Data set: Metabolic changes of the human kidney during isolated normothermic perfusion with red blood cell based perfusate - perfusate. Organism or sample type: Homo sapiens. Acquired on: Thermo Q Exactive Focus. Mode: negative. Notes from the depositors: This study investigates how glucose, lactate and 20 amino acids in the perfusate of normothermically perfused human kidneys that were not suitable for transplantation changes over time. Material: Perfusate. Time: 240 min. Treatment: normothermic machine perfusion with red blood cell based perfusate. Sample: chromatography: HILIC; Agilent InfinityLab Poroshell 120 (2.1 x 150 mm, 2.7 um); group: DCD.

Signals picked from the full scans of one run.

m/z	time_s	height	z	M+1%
76.970	1072	6.1e4	-	-
118.999	1072	4.6e4	-	-
174.895	1074	1.4e5	-	-
175.020	1074	1.1e5	-	-
85.029	1074	4.7e4	-	-
109.029	1074	2.8e4	-	-
174.907	1076	2.9e4	-	-
125.900	1076	2.8e4	-	-
174.893	1077	1.0e5	-	-
175.017	1078	1.3e5	-	-
78.958	1078	1.4e5	-	-
175.020	1079	1.1e5	-	-
119.071	1079	4.4e4	-	-
174.894	1079	1.3e5	-	-
76.970	1079	6.3e4	-	-
119.000	1079	5.4e4	-	-
151.061	1079	4.6e4	-	-
114.936	1080	3.6e4	-	-
101.024	1081	1.2e5	-	-
125.900	1081	3.2e4	-	-
175.019	1083	1.3e5	-	-
174.899	1083	5.0e4	-	-
374.865	1083	3.5e4	-	-
78.958	1084	1.3e5	-	-
159.078	1084	3.1e4	-	-
76.970	1086	6.7e4	-	-
78.958	1086	1.3e5	-	-
125.900	1089	3.3e4	-	-
159.078	1089	2.8e4	-	-
183.004	1090	2.8e4	-	-
228.009	1090	3.7e4	-	-
78.959	1092	1.2e5	-	-
174.895	1092	1.2e5	-	-
175.020	1093	9.7e4	-	-
119.070	1093	4.6e4	-	-
174.899	1094	3.8e4	-	-
175.017	1096	1.2e5	-	-
130.060	1096	2.9e4	-	-
125.900	1097	3.3e4	-	-
276.879	1098	9.6e4	-	-
140.986	1098	9.3e4	-	-
360.958	1098	7.5e4	-	-
92.034	1098	2.4e5	-	-
96.977	1099	9.7e4	-	-
122.025	1100	3.8e4	-	-
125.900	1100	2.9e4	-	-
105.019	1100	1.3e5	-	-
76.970	1103	7.8e4	-	-
174.899	1104	3.9e4	-	-
125.900	1105	2.9e4	-	-
119.069	1105	5.3e4	-	-
131.071	1106	5.7e4	-	-
174.893	1107	9.2e4	-	-
135.045	1107	4.6e4	-	-
78.958	1107	1.1e5	-	-
136.991	1107	7.4e4	-	-
196.895	1108	9.4e4	-	-
76.970	1108	7.2e4	-	-
125.900	1109	3.3e4	-	-
228.009	1109	3.2e4	-	-
76.970	1112	7.2e4	-	-
125.900	1112	3.5e4	-	-
159.077	1112	3.1e4	-	-
129.056	1112	2.3e5	1	11
412.826	1112	4.5e4	-	-
229.001	1113	7.9e4	-	-
78.959	1114	7.3e4	-	-
76.970	1114	7.7e4	-	-
334.848	1116	2.3e5	-	-
245.015	1116	1.1e5	-	-
324.937	1116	5.8e4	-	-
420.925	1116	2.9e4	-	-
384.904	1116	2.8e4	-	-
79.956	1116	2.8e4	-	-
175.020	1117	8.3e4	-	-
167.987	1117	4.8e4	-	-
140.986	1118	9.7e4	-	-
335.848	1118	4.4e4	-	-
138.019	1119	7.7e4	-	-
228.009	1119	2.9e4	-	-
180.900	1119	1.1e5	-	-
76.970	1120	7.9e4	-	-
79.956	1120	3.1e4	-	-
125.900	1120	3.0e4	-	-
368.944	1121	7.7e4	-	-
390.878	1122	5.8e4	1	21
314.897	1122	3.6e4	-	-
125.900	1122	3.2e4	-	-
372.867	1123	4.8e4	-	-
298.895	1123	4.4e4	-	-
156.012	1123	6.0e4	-	-
294.993	1124	9.4e4	-	-
168.980	1124	1.5e5	-	-
76.970	1124	8.8e4	-	-
236.920	1125	7.9e4	-	-
216.912	1125	2.8e4	-	-
202.035	1126	3.9e4	-	-
76.970	1126	8.2e4	-	-
118.999	1126	5.0e4	-	-
266.908	1126	3.8e4	-	-
